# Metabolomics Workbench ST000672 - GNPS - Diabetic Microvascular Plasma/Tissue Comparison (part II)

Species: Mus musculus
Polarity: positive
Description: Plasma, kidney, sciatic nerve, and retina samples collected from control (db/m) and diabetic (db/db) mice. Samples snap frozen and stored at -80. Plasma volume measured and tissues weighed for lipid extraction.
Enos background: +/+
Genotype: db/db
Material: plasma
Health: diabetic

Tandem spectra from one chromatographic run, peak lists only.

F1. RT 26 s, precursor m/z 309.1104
123.0440 2
123.0828 2
164.0808 2
168.0713 2
170.1149 2
179.0679 2
193.0865 3
195.0427 1
227.0683 3
249.1286 3
251.1079 4
251.1662 3
291.1560 4
309.1119 100

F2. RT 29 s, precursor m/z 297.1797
57.0716 6
102.0934 7
112.0421 3
123.0819 7
181.0897 4
195.1111 4
196.0965 27
237.1535 8
251.1449 4
261.1954 4
279.1519 4
279.1964 4
279.2263 5
297.1777 100

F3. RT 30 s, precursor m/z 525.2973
255.2059 4
299.1198 9
395.2278 4
405.0457 1
405.0869 2
421.2294 5
465.0128 2
465.0606 11
465.2137 5
465.2427 1
465.2899 8
467.2358 1
467.2572 1
525.2971 100

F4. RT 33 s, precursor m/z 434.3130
59.0632 13
88.1116 1
97.0641 1
119.0872 1
120.0897 1
376.2618 3
417.1657 1
417.2197 3
417.2466 1
434.3119 100

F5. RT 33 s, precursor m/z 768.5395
376.2596 100
393.2864 76
751.5112 17
768.5370 21

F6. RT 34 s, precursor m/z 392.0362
57.0430 17
88.1119 19
113.0618 12
149.0231 20
149.0351 9
150.0266 28
167.0333 30
224.1407 11
308.1940 18
320.9211 14
332.1736 14
375.1943 15
375.2325 76
376.2584 100

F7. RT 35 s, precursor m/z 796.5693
376.2599 42
393.2823 3
421.3180 100
796.5630 14

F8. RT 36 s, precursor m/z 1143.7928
376.2611 65
393.2865 100
751.5117 31
768.5399 94
1143.7937 29

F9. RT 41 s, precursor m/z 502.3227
59.0608 1
85.0647 1
88.0763 3
88.1136 24
97.0670 1
100.1134 3
102.1268 3
119.0784 1
179.1072 2
415.2113 3
457.2826 2
485.2763 3
485.3332 4
502.3198 100

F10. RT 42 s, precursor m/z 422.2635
57.0729 2
237.0873 2
276.1703 8
279.1349 5
293.2034 3
303.1913 2
320.1601 5
321.1434 2
338.1710 4
362.2076 3
376.2604 6
377.2630 53
405.2553 8
422.2662 100

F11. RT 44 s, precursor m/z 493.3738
60.0836 1
102.1289 29
374.2431 1
392.2546 2
394.2633 1
476.3027 1
493.3753 100

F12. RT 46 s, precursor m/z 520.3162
88.1145 20
100.1112 36
102.1280 5
129.1413 11
416.1208 17
421.2833 10
429.2101 24
437.2034 7
520.3095 100

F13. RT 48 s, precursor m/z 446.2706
55.0605 6
88.1148 18
98.9855 16
100.1131 36
208.9525 28
318.9232 26
356.1532 6
411.2690 10
413.2256 23
428.2904 14
428.8917 92
429.2682 9
429.2894 6
446.2674 100

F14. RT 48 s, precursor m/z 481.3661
59.0646 1
88.1148 14
89.1180 5
90.1192 1
337.1827 1
363.2696 1
380.2313 1
393.2639 1
394.2567 8
421.2377 6
422.2496 1
463.3009 2
464.3420 1
481.3650 100

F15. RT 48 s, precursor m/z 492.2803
100.1136 2
101.1123 3
184.0747 3
307.0985 2
308.1986 2
309.1940 3
363.1688 4
375.2485 6
392.2545 5
393.2318 2
393.2576 15
405.2543 5
475.2913 6
492.2835 100

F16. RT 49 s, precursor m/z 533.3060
59.0628 7
88.1138 5
100.1136 2
187.1728 3
339.2540 3
367.1523 5
473.0959 5
489.1340 5
516.3177 2
516.3558 4
533.3080 100

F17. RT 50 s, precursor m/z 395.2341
59.0634 37
119.0891 4
120.0862 4
251.1241 4
255.9878 5
271.9724 4
274.9346 3
275.1827 5
294.1814 4
327.9822 3
335.0143 6
378.2365 4
378.2693 25
395.2358 100

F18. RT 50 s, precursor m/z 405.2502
59.0628 6
191.0592 3
201.0433 2
219.1243 2
220.1196 2
247.1194 5
257.1055 2
265.1297 12
303.1854 17
313.1657 3
331.1758 24
345.1987 5
349.1897 41
405.2506 100

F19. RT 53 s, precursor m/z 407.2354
59.0629 25
100.1128 2
268.9828 3
269.9796 7
277.1069 2
305.1856 4
309.1980 4
326.2041 3
346.9702 4
347.1643 6
372.2350 4
390.2404 2
390.2794 2
407.2352 100

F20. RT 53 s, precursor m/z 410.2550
111.0800 8
119.0850 23
139.0753 10
195.1413 7
219.1441 5
224.1359 5
309.2034 15
328.9669 5
357.2779 5
375.2465 17
392.0241 7
393.2215 100
393.2551 68
410.2553 77

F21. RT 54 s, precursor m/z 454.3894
88.1113 37
100.1147 18
100.1221 4
332.1591 7
394.1844 38
413.2538 8
413.2686 25
437.2825 40
437.3209 8
454.3891 100

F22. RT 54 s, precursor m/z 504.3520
55.0584 7
59.0619 29
88.1117 91
102.1239 9
123.0842 10
384.0130 26
384.2191 18
403.0893 36
407.3102 41
407.3390 100
424.3503 28
469.3018 20
487.2938 40
502.7307 20

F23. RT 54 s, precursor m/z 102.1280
57.0726 2
60.0482 31
60.0845 26
74.0975 1
102.1300 100

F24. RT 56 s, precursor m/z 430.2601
88.1132 100
100.1107 10
102.1251 7
109.1022 4
163.1108 3
195.1419 5
372.1754 3
377.3038 7
395.2914 8
395.3260 3
413.2292 4
413.2650 5
413.3124 9
430.2596 75

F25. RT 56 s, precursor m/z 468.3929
88.1138 11
135.0826 16
184.0742 68
209.1222 8
227.0851 34
283.1781 30
408.2035 7
415.3192 5
450.3158 13
451.2132 16
451.2723 5
451.3351 5
451.3580 6
468.3918 100

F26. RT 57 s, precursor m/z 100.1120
53.0424 4
55.0570 100
83.0873 78
100.1141 94

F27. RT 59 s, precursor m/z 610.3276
100.1120 6
184.0710 5
393.1478 9
450.1141 2
511.2247 49
550.1752 5
608.3801 3
610.3297 100

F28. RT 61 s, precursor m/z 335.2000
59.0659 31
91.0557 43
98.9721 8
117.0714 8
119.0855 100
119.0932 25
149.0233 56
199.1141 5
239.1465 59
256.9531 25
256.9673 25
293.1182 20
317.1947 41
318.2488 7

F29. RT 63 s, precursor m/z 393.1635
91.0540 5
119.0840 9
275.0814 19
293.1815 5
302.1942 7
376.2590 100
393.1630 85

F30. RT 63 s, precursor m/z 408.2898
88.1133 93
149.0221 10
254.9829 6
312.9875 5
326.9648 15
326.9825 8
344.2296 6
348.2254 3
349.1663 3
391.0536 5
391.1895 7
391.2329 11
391.2844 9
408.2886 100

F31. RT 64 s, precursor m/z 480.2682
88.1146 42
100.1134 3
102.1267 3
253.9017 3
463.2369 9
463.3114 2
480.2654 100

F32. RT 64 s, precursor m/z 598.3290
88.1120 15
184.0712 4
272.2543 1
337.2590 1
341.1772 3
393.1456 2
477.1676 32
511.2161 10
538.2287 12
553.2325 4
598.3274 100

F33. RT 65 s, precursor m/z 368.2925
88.1112 17
100.1108 5
102.1284 100
119.0875 6
193.0691 9
203.1067 4
277.0844 15
307.9337 5
333.2547 7
333.2752 5
351.1631 11
351.1967 14
351.2531 7
368.2950 66

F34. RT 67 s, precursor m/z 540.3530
104.1084 8
146.9774 4
385.2774 8
421.2575 4
439.2749 8
470.3351 7
479.1928 7
481.2348 89
495.3330 11
506.2884 6
506.3112 10
522.2821 6
523.3304 59
540.3552 100

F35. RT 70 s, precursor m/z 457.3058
59.0614 10
59.0668 4
88.1104 1
88.1192 4
100.1164 3
197.0930 3
337.2036 25
397.1710 19
457.3021 100

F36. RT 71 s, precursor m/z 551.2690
59.0635 11
104.1055 7
124.9911 4
184.0731 6
240.1008 6
492.2922 10
526.3268 2
551.2714 100

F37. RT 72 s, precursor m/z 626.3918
184.0726 11
550.3297 6
568.3406 100
626.3933 11

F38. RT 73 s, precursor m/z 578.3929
184.0730 20
502.3301 6
520.3406 100
578.3925 13

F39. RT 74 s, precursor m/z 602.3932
184.0737 15
526.3282 5
544.3403 100
602.3943 12

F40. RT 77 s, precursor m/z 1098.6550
520.3398 8
521.3400 5
542.3204 10
544.3379 4
566.3120 4
568.3409 5
1035.5690 6
1039.6805 10
1039.7106 4
1040.6735 51
1061.6536 5
1085.6758 4
1087.6788 4
1098.6581 100

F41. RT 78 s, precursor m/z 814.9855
104.1080 14
483.2505 30
484.2503 24
507.2788 16
520.3429 63
521.3563 19
542.3295 100
543.3212 25
544.3271 20
544.3541 16
545.3401 19
566.3213 51
567.3172 14
568.3515 43

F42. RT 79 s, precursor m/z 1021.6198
502.3315 4
520.3418 100
544.3407 20
1021.6260 51

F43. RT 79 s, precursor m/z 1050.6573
104.1083 1
184.0721 1
520.3400 10
521.3456 3
522.3493 1
534.3668 1
542.3224 3
544.3406 1
545.3488 1
972.5897 1
1039.6805 11
1040.6753 2
1040.7091 1
1050.6580 100

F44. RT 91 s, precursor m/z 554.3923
184.0734 19
478.3278 8
496.3410 100
554.3925 13

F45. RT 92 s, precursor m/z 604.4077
184.0734 10
519.3234 4
528.3454 5
546.3566 100

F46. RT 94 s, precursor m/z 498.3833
86.0981 6
104.1081 24
105.1107 10
125.0001 8
184.0737 100
185.0769 45
186.0784 36
315.2813 6
421.2626 4
480.3365 62
496.7626 4

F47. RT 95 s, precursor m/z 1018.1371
104.1089 1
184.0745 2
459.2545 1
478.3290 2
496.3430 8
497.3406 1
518.3279 2
522.3563 3
523.3597 1
770.4657 1
941.4938 1
1014.8785 2
1015.6290 1
1018.1308 100

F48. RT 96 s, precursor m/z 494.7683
136.9335 40
184.0705 16
431.1810 48
473.2774 100

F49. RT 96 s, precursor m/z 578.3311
86.1001 4
104.1071 10
146.9701 3
164.9795 2
184.0741 9
266.0633 3
459.2598 2
462.2880 3
502.3318 5
518.3298 13
520.3423 62
526.2987 5
560.3201 4
578.3307 100

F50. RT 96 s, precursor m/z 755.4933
104.1085 10
184.0743 12
459.2512 19
460.2524 5
478.3335 15
479.3230 3
496.3425 85
497.3448 45
498.3441 6
501.1734 8
518.3223 100
519.3265 39
520.3175 9
755.4932 82

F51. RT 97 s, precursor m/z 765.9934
459.2502 28
518.3239 100
519.3270 10
765.9952 14

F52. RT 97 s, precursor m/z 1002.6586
184.0746 1
459.2547 2
478.3309 1
496.3404 10
497.3408 1
510.3614 1
518.3224 6
754.9907 2
755.5067 1
991.6743 27
992.6785 2
992.7073 2
999.9729 1
1002.6591 100

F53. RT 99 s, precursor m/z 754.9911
104.1077 6
184.0735 11
459.2497 24
478.3298 9
496.3406 88
497.3440 9
518.3231 100
519.3300 12
754.9937 54

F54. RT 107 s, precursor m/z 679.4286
104.1093 11
184.0682 10
262.0816 3
319.2123 5
326.2318 7
397.1715 6
539.3145 67
539.8069 17
619.2147 7
621.3889 7
621.4147 27
621.4363 5
677.1968 5
679.4330 100

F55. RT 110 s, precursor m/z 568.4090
184.0734 32
492.3500 6
509.2635 11
510.3556 100
568.4125 17

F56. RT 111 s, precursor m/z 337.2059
59.0623 4
122.9763 5
136.9893 4
156.9790 8
167.0351 5
170.9956 11
182.9865 3
185.0099 12
199.0228 4
225.0369 5
254.1466 5
279.1051 4
319.1983 100
320.2968 11

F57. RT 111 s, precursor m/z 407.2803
119.0885 6
123.1151 5
127.0893 8
170.1058 4
181.1202 6
297.0932 8
316.1608 29
319.1979 32
325.2072 29
325.2237 32
347.0064 11
347.2186 14
347.2937 15
407.2761 100

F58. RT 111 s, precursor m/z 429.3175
88.1155 5
369.2106 100
369.2477 9
394.3205 7
411.3247 4

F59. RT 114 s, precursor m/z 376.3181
69.0726 1
81.0747 1
88.1164 1
123.0571 1
256.9662 1
334.1720 2
335.1737 14
335.2565 1
341.2320 1
341.2654 1
359.2113 1
359.2444 1
359.3177 1
376.3196 100

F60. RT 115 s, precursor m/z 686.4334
100.1193 13
104.1046 50
123.1119 14
184.0690 17
357.2000 24
503.3397 38
546.3246 100
623.2261 21
626.2194 32
626.3271 42
627.3062 95
627.3519 53
627.3855 63
642.2159 21

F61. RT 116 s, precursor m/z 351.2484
59.0630 3
84.0835 2
88.1170 1
107.0868 1
137.0516 2
197.1210 2
209.1666 1
232.9174 1
250.1526 2
268.1706 3
268.2375 2
309.1802 2
334.2997 1
351.2480 100

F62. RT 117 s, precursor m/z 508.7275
88.1129 38
100.1137 100
184.0696 43
491.3755 40

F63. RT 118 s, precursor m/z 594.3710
104.1074 2
124.9993 1
184.0736 24
453.3216 2
475.2143 2
478.2748 3
534.2915 2
534.3607 1
535.2664 1
592.4662 1
594.3751 100

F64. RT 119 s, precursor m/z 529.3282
104.1075 9
162.9479 4
184.0740 2
316.9499 2
327.2883 4
433.2043 6
445.1942 2
445.2116 3
490.7843 2
492.2769 6
492.3456 18
499.7916 7
527.6410 2
529.3295 100

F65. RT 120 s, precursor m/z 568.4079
184.0732 13
492.3442 8
510.3563 100
568.4093 12

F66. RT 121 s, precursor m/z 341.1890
91.0577 2
119.0875 3
152.0631 4
165.0665 2
165.0865 2
229.0345 2
242.1083 2
281.0572 2
281.0986 3
296.1212 6
311.1405 22
326.1669 42
341.1911 100

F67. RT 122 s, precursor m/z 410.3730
59.0632 31
83.0843 2
85.1010 2
88.1148 1
100.1150 4
135.1161 2
262.9888 4
323.2096 4
336.2576 2
375.2541 6
375.2896 11
393.2954 4
393.3205 11
410.3738 100

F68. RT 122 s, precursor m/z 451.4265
59.0669 11
100.1140 33
193.0854 7
295.1948 15
299.2877 9
313.9899 9
326.9741 11
327.9672 35
335.2955 39
352.3223 100
363.2195 7
415.3202 8
433.2777 8
451.4263 50

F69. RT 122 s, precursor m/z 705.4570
184.0734 78
184.0882 26
185.0778 54
351.2606 19
377.2613 73
487.8689 30
533.3406 47
540.3083 20
540.3388 40
645.2786 100
646.3524 35
647.3840 61
647.4333 26
664.3880 79

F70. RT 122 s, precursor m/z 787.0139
473.2643 25
530.6711 3
532.3364 100
533.3403 7
727.3313 4
727.4227 4
787.0172 25

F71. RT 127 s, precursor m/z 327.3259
98.9843 100
123.1197 13
151.0536 21
152.0630 23
153.0781 13
155.0870 17
168.0628 14
174.9911 64
215.0254 24
250.9990 49
251.0440 14
267.1634 12
309.2845 13
310.1867 32

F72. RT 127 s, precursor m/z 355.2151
245.2272 9
263.2383 13
295.1954 100
337.2750 12
355.2179 10

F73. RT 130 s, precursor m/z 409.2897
123.0491 4
149.0229 11
150.0240 3
266.1656 4
310.1669 35
349.0596 6
349.2097 15
349.3121 6
368.2191 14
374.2237 3
391.3475 8
392.2584 6
392.2857 10
409.2893 100

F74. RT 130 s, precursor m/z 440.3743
279.2185 96
282.1715 10
323.2334 10
324.2281 9
339.2402 25
339.2811 23
363.1476 24
377.3224 33
380.2704 13
380.2964 16
380.3103 11
405.3327 12
423.3403 13
440.3766 100

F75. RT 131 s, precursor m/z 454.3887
100.1124 18
255.1564 5
295.1976 33
319.1974 26
320.1982 100
355.2099 6
391.3513 3
393.2339 6
394.2343 23
401.3397 5
413.2689 27
437.3223 3
437.3698 4
454.3855 27

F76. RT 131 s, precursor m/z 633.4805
303.2161 6
371.2668 4
377.1973 5
573.4178 100

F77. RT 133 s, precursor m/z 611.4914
295.1948 100
524.3698 12
551.4341 88

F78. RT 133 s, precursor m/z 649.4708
319.1947 60
393.2317 18
589.4000 3
649.4725 100

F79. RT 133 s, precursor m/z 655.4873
279.2182 6
301.2112 100
325.2061 4
377.2657 78
399.2495 12
535.4578 12
595.5107 7
655.4868 86

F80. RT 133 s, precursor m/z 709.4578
319.1935 50
393.2319 23
453.1889 6
453.2547 23
649.4010 100
649.4704 76
651.4348 4

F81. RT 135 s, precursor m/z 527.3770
86.0985 1
105.1096 1
124.9992 1
127.0037 1
184.0727 18
185.0769 9
186.0770 13
187.0798 2
396.2041 1
423.1906 1
509.3569 1
509.3761 7
525.7053 1
527.3819 100

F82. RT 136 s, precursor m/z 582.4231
184.0730 23
506.3620 5
524.3735 100
582.4250 13

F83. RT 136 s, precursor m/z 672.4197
184.0723 12
295.1960 10
296.2021 6
489.3573 14
531.0397 2
543.8677 3
551.4285 4
551.4515 2
552.4072 2
552.4388 22
577.0724 2
612.4779 4
613.3450 19
672.4276 100

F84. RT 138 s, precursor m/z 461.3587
253.9893 2
268.9799 2
269.9736 1
281.2140 3
325.2091 3
327.1831 3
373.3404 4
377.2701 3
379.2761 3
399.2478 12
401.2263 3
403.2205 4
443.2627 13
461.3581 100

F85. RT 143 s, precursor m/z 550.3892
86.0983 1
104.1079 3
125.0001 1
184.0722 26
401.6760 2
447.2985 1
462.1941 1
490.2874 1
491.2908 8
506.3610 14
521.2636 5
532.3632 4
532.3859 4
550.3828 100

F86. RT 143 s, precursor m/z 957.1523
104.1077 8
487.2834 12
546.3524 67
547.3569 8
816.0211 24
816.5194 10
901.4508 5
957.1462 100

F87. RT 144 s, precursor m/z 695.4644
104.1075 11
203.0073 5
262.0814 5
487.2827 3
506.2906 4
554.3355 100
554.8363 35
562.3166 6
580.5308 3
605.1920 9
635.2014 3
661.2172 3
664.2593 4
695.4644 42

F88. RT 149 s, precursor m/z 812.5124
104.1064 3
184.0716 5
471.2999 3
487.2772 2
506.3586 5
524.3687 16
525.3798 3
530.3790 21
546.3566 4
547.3513 2
657.2599 2
752.4128 2
768.5088 2
812.5132 100

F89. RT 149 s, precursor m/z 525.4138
86.0978 4
104.1081 22
105.1114 6
125.0003 7
184.0737 100
185.0765 29
342.3097 6
448.2909 4
507.3648 59
523.7050 5

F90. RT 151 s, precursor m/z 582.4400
184.0734 11
506.3614 7
524.3719 100

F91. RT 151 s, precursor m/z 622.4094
104.1082 5
124.9982 1
162.9475 2
184.0737 27
323.2296 1
447.2223 4
459.2180 5
481.3568 1
503.2474 4
506.2947 10
524.3612 1
562.3195 16
620.3629 1
622.4057 100
